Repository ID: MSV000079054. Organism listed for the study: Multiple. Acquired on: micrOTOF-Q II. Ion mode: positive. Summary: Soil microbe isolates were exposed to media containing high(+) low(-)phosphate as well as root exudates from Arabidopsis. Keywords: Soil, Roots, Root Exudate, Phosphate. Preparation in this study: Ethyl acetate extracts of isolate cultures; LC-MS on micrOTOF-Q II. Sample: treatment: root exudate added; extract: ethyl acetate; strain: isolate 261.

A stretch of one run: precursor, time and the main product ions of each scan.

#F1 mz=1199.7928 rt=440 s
strong (>30%): 537.3947 538.3969 685.4347
medium (5-30%): 539.3971 686.4397
weak (<5%): 687.4411

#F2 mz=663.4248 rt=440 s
strong (>30%): 439.2034 495.2627 551.3241
medium (5-30%): 327.0752 383.1399 384.1388 440.1988 496.2649 497.2734 552.3293

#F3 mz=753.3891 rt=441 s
strong (>30%): 685.4340 686.4363
medium (5-30%): 687.4391
weak (<5%): 518.3079 703.4455 710.3903 711.3823

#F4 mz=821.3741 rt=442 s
strong (>30%): 685.4277 686.4232
medium (5-30%): 161.0974 164.1373 216.9136 687.4324 688.4269 703.4240 804.6843 807.7976

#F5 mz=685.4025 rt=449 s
strong (>30%): 367.2580 683.4280

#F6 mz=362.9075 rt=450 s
strong (>30%): 158.9601 226.9488

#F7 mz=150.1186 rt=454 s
strong (>30%): 135.0988
medium (5-30%): 134.0917 136.0999
weak (<5%): 120.0729

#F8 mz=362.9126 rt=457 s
strong (>30%): 158.9633

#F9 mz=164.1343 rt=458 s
strong (>30%): 134.0916 135.1008 149.1134
medium (5-30%): 150.1202

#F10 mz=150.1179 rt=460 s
strong (>30%): 135.0969 150.1214
medium (5-30%): 134.0900 136.1010
weak (<5%): 120.0719

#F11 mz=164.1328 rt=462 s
strong (>30%): 134.0908 135.0997 149.1120
medium (5-30%): 136.1069

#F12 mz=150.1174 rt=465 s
strong (>30%): 135.0972
medium (5-30%): 120.0704 134.0890 136.1000
weak (<5%): 148.1066
